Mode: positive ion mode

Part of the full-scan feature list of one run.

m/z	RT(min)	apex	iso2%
159.104	4.15	2.5e1	-
171.995	4.15	1.0e1	-
115.967	4.15	1.0e1	-
603.114	4.16	3.2e1	-
330.548	4.17	3.4e1	-
310.034	4.17	2.3e1	-
620.064	4.17	1.7e1	-
611.166	4.18	4.5e1	-
1185.231	4.18	2.4e1	-
593.615	4.18	1.7e1	-
957.121	4.18	1.5e1	-
112.958	4.18	1.0e1	-
102.012	4.20	9.7e0	-
181.053	4.21	4.6e1	-
159.970	4.21	1.0e1	-
111.018	4.22	4.6e1	-
757.213	4.23	3.0e1	-
481.243	4.24	1.1e1	-
102.017	4.25	1.5e1	-
156.970	4.25	1.1e1	-
154.996	4.25	1.1e1	-
110.021	4.25	1.0e1	-
112.958	4.25	1.5e1	-
237.189	4.26	5.0e1	-
159.965	4.27	1.0e1	-
141.960	4.28	3.9e1	-
171.990	4.28	1.2e1	-
117.937	4.28	1.1e1	-
139.021	4.28	6.6e0	-
553.286	4.29	1.1e1	-
946.156	4.30	2.8e1	-
1211.304	4.30	2.2e1	-
529.047	4.30	4.3e1	-
619.129	4.30	2.6e1	-
636.242	4.30	2.6e1	-
649.584	4.30	1.3e1	-
116.976	4.31	5.6e0	-
186.955	4.33	3.7e1	-
279.178	4.33	2.2e1	-
695.091	4.33	1.0e1	-
577.151	4.34	2.3e1	-
171.999	4.35	1.3e1	-
111.020	4.36	4.2e1	-
236.937	4.36	6.1e0	-
112.018	4.38	1.5e1	-
179.069	4.39	5.0e1	-
518.208	4.39	1.5e1	-
147.041	4.40	3.3e1	-
665.071	4.41	2.1e1	-
1435.289	4.41	2.2e1	-
484.235	4.41	1.5e1	-
1597.278	4.41	1.1e1	-
559.055	4.42	3.3e1	-
1381.352	4.42	2.5e1	-
802.202	4.42	2.2e1	-
820.196	4.42	2.1e1	-
768.057	4.42	1.5e1	-
930.106	4.42	8.1e0	-
1305.277	4.43	3.0e1	-
629.888	4.43	2.0e1	-
840.112	4.44	4.2e1	-
623.118	4.44	2.5e1	-
683.103	4.44	1.5e1	-
219.101	4.45	3.3e1	-
235.178	4.45	1.8e1	-
558.046	4.45	1.0e1	-
171.996	4.46	1.1e1	-
102.010	4.46	1.0e1	-
577.147	4.47	2.1e1	-
112.961	4.47	1.3e1	-
611.163	4.48	3.2e1	-
158.001	4.48	2.3e1	-
593.150	4.49	2.4e1	-
111.981	4.49	1.2e1	-
737.066	4.50	3.3e1	-
143.044	4.50	8.1e0	-
128.951	4.51	5.1e1	-
772.202	4.51	2.0e1	-
115.966	4.52	1.7e1	-
536.221	4.52	1.4e1	-
114.972	4.52	1.2e1	-
110.017	4.53	1.7e1	-
579.170	4.55	3.4e1	-
654.138	4.55	2.0e1	-
169.977	4.55	1.9e1	-
130.002	4.55	9.1e0	-
280.178	4.56	1.4e1	-
112.958	4.56	1.3e1	-
594.147	4.57	1.8e1	-
112.961	4.58	1.2e1	-
610.178	4.59	1.6e1	-
186.959	4.60	3.9e1	-
159.969	4.60	9.1e0	-
370.246	4.62	1.7e1	-
581.145	4.63	4.4e1	-
111.980	4.63	1.8e1	-
130.008	4.63	1.2e1	-
100.509	4.63	1.0e1	-
312.124	4.65	3.1e1	-
611.157	4.65	1.7e1	-
